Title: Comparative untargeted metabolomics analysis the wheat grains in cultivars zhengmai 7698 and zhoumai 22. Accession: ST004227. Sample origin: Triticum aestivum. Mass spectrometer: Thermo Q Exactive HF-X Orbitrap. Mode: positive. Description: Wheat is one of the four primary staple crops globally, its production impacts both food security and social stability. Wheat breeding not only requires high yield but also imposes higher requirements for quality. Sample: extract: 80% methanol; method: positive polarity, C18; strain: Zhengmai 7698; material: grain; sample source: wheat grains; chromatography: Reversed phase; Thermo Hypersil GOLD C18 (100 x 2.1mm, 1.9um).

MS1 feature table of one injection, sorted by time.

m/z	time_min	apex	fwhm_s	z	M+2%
463.3548	10.88	5.0e6	6	-	-
647.1658	10.89	1.1e7	6	1	36
615.4358	10.89	1.0e7	10	1	-
634.8760	10.89	9.8e6	30	-	-
853.7257	10.89	8.3e6	13	1	-
317.2453	10.89	4.8e6	5	-	-
409.3288	10.89	4.4e6	5	-	-
616.4519	10.89	3.9e6	7	-	-
1087.6478	10.89	3.7e6	5	1	-
427.3570	10.90	2.2e7	6	1	-
1208.0030	10.90	1.6e7	6	1	33
451.3185	10.90	9.6e6	5	1	-
481.3658	10.90	3.8e6	8	-	-
591.4984	10.90	3.5e6	11	1	-
503.4436	10.91	1.5e7	8	1	-
566.8885	10.91	1.1e7	31	-	-
793.5993	10.91	1.1e7	11	1	-
861.5117	10.91	8.0e6	6	1	-
691.5108	10.91	5.4e6	9	1	-
949.7086	10.91	4.4e6	24	1	-
377.3390	10.91	3.8e6	5	-	-
362.9260	10.92	1.8e7	39	-	-
498.9014	10.92	1.4e7	37	-	-
485.3607	10.92	1.3e7	11	1	-
294.9389	10.92	1.1e7	37	-	-
702.8636	10.92	8.5e6	32	-	-
501.3553	10.92	8.2e6	5	1	-
424.8968	10.92	6.0e6	38	-	-
671.4854	10.93	2.5e7	5	1	11
798.5623	10.94	8.2e6	10	1	-
537.4118	10.94	3.8e6	4	-	-
492.8839	10.94	3.6e6	29	-	-
430.9139	10.94	2.6e7	37	-	-
792.5960	10.94	2.6e7	10	-	-
158.9641	10.94	2.3e7	38	-	-
703.4539	10.94	1.7e7	6	1	15
494.5660	10.94	1.2e7	5	1	-
342.1158	10.94	9.1e6	58	-	-
669.4695	10.94	7.6e6	13	-	-
423.3254	10.94	6.5e6	5	-	-
313.3214	10.94	4.5e6	4	-	-
356.9096	10.94	4.3e6	32	-	-
685.3456	10.94	3.5e6	8	-	-
336.3260	10.95	1.7e7	5	1	-
568.4273	10.95	1.5e7	4	1	-
298.3105	10.95	1.2e7	5	1	-
864.6534	10.95	1.2e7	11	-	-
320.2925	10.95	1.1e7	4	1	-
1125.7650	10.95	7.5e6	5	1	36
203.0527	10.95	5.1e6	48	-	-
443.3342	10.95	4.1e6	44	-	-
798.6080	10.95	3.9e6	8	-	-
629.4024	10.96	2.4e7	5	1	11
1275.9278	10.96	6.2e6	7	1	-
819.5362	10.96	5.9e6	8	1	-
947.6942	10.96	5.4e6	27	-	-
687.4757	10.96	4.4e6	11	1	-
461.4349	10.96	3.6e6	10	-	-
359.2920	10.97	2.4e7	5	1	-
776.5799	10.97	2.0e7	8	1	-
551.3284	10.97	1.4e7	9	1	-
1055.7444	10.97	9.0e6	8	1	-
680.4804	10.97	8.3e6	10	1	-
495.2658	10.97	8.1e6	9	1	-
670.4118	10.97	7.0e6	9	1	-
708.5136	10.97	6.1e6	6	1	-
1020.7548	10.97	6.0e6	4	1	39
319.2995	10.97	5.3e6	6	-	-
221.6468	10.97	4.2e6	16	-	-
753.4229	10.98	1.8e7	9	1	15
551.4247	10.98	7.6e6	5	1	-
1325.9006	10.98	7.0e6	7	1	52
865.6563	10.98	6.7e6	11	-	-
1342.9281	10.98	6.7e6	8	1	60
1466.0115	10.98	6.0e6	5	1	61
479.3132	10.98	5.2e6	6	-	-
966.7078	10.98	4.4e6	17	-	-
389.7381	10.99	5.8e6	8	2	-
199.0579	10.99	3.6e6	54	-	-
666.4636	11.00	9.1e6	9	-	-
149.8727	11.00	5.0e6	8	-	-
988.4479	11.00	4.3e6	9	1	-
778.4727	11.00	3.7e6	8	-	-
663.3872	11.00	3.4e6	9	-	-
732.5507	11.01	2.7e7	19	1	-
1402.9697	11.01	2.4e7	7	1	51
852.4736	11.01	1.4e7	8	1	13
920.4612	11.01	8.3e6	9	1	-
832.5807	11.01	7.5e6	34	1	-
602.4840	11.01	5.7e6	15	-	-
496.3397	11.01	5.5e6	22	-	-
149.7612	11.01	5.2e6	8	-	-
561.4874	11.01	5.1e6	9	1	-
1456.0368	11.01	4.6e6	9	-	-
686.3688	11.01	4.2e6	10	-	-
719.4627	11.01	4.1e6	7	1	-
1056.4362	11.01	3.9e6	9	1	-
685.5251	11.01	3.6e6	8	-	-
451.3756	11.01	3.6e6	7	-	-
689.4489	11.01	3.6e6	9	-	-
647.3634	11.02	2.0e7	6	1	11
104.3977	11.02	1.9e7	3	-	-
447.2869	11.02	1.8e7	6	1	-
995.5914	11.02	1.2e7	6	1	23
808.5840	11.02	9.1e6	13	1	-
777.5450	11.02	8.2e6	12	1	-
702.5063	11.02	6.3e6	9	1	-
1309.8097	11.02	5.6e6	5	1	33
641.4403	11.02	5.5e6	11	-	-
1480.0375	11.03	6.5e6	7	1	-
601.4802	11.04	1.4e7	15	-	-
104.5115	11.04	9.2e6	8	-	-
625.3819	11.04	7.2e6	7	1	-
955.5752	11.04	6.4e6	9	-	-
1457.0418	11.04	3.5e6	9	-	-
104.3984	11.05	2.0e7	9	-	-
104.5092	11.05	1.1e7	9	-	-
639.4452	11.05	7.3e6	6	-	-
931.6993	11.05	5.3e6	27	1	-
478.2870	11.05	5.0e6	10	-	-
640.5618	11.05	4.5e6	8	-	-
221.6431	11.05	4.2e6	11	-	-
594.5172	11.05	4.2e6	9	-	-
104.6207	11.05	3.8e6	9	-	-
645.4702	11.06	2.0e7	8	1	-
934.6457	11.06	8.3e6	9	-	-
349.3100	11.07	1.2e7	5	1	-
1256.0029	11.07	1.2e7	8	1	47
1007.5882	11.07	5.8e6	9	1	-
948.6978	11.07	3.8e6	30	-	-
586.5168	11.08	1.6e7	8	1	-
593.5140	11.08	1.1e7	9	-	-
939.6884	11.08	5.1e6	6	-	-
577.5097	11.08	3.4e6	9	-	-
646.2579	11.09	1.6e7	7	1	-
794.5667	11.09	8.2e6	19	-	-
564.5352	11.09	5.4e6	10	-	-
935.6499	11.09	4.9e6	8	-	-
830.5538	11.09	4.6e6	21	-	-
535.4909	11.09	3.7e6	6	-	-
478.7886	11.09	3.5e6	8	-	-
714.5508	11.10	8.1e6	8	1	-
805.4502	11.10	6.5e6	5	1	-
790.5334	11.10	4.5e6	10	1	-
707.4827	11.11	7.7e6	12	1	-
836.5408	11.11	4.7e6	8	1	-
781.1878	11.12	1.6e7	5	1	48
753.5236	11.12	1.1e7	16	-	-
534.4880	11.12	9.0e6	8	-	-
814.5582	11.12	8.5e6	9	1	-
567.3802	11.12	4.2e6	4	-	-
639.5442	11.13	9.1e6	7	-	-
346.3079	11.13	7.9e6	5	-	-
776.2321	11.13	6.0e6	5	1	52
324.3260	11.13	5.3e6	6	-	-
639.5763	11.13	3.5e6	13	-	-
639.4322	11.14	8.2e6	12	1	-
657.4995	11.14	7.8e6	13	-	-
795.5702	11.14	4.4e6	20	-	-
769.5573	11.15	1.4e7	15	-	-
435.3234	11.15	1.0e7	5	1	-
687.4800	11.15	7.0e6	6	1	-
526.5193	11.15	4.1e6	5	-	-
407.3495	11.15	3.4e6	6	-	-
1029.5721	11.16	4.0e6	5	1	-
519.4386	11.16	3.8e6	10	-	-
538.5919	11.17	5.5e6	4	-	-
373.2688	11.17	5.3e6	5	-	-
956.6327	11.17	4.8e6	6	1	-
393.3514	11.17	4.7e6	6	-	-
413.3398	11.17	3.7e6	6	-	-
397.3828	11.18	2.6e7	11	-	-
752.5199	11.18	2.4e7	15	-	-
716.5224	11.18	1.8e7	12	1	-
1199.7726	11.18	1.3e7	6	1	33
770.5681	11.18	1.3e7	17	1	-
106.8404	11.18	9.5e6	6	-	-
815.5266	11.18	8.5e6	5	1	-
597.4874	11.18	8.5e6	6	1	-
770.8508	11.18	6.8e6	31	-	-
106.8427	11.18	6.4e6	6	-	-
256.0792	11.18	5.7e6	54	-	-
967.7181	11.18	5.3e6	23	-	-
838.8384	11.18	5.1e6	34	-	-
106.9519	11.18	5.1e6	6	-	-
941.7016	11.18	4.9e6	21	1	-
469.3653	11.18	4.8e6	9	-	-
611.1848	11.18	4.3e6	6	-	-
977.5785	11.18	4.1e6	17	1	-
714.5083	11.18	3.8e6	10	-	-
603.4953	11.18	3.7e6	7	-	-
320.2924	11.19	1.6e7	5	1	-
590.1957	11.19	1.2e7	4	1	-
183.0629	11.19	7.2e6	51	-	-
489.2795	11.19	3.6e6	5	2	-
133.0025	11.20	6.9e6	47	-	-
398.3861	11.21	8.4e6	11	-	-
631.4920	11.21	7.7e6	6	1	-
610.1845	11.21	6.7e6	6	-	-
702.3205	11.22	1.5e7	9	1	-
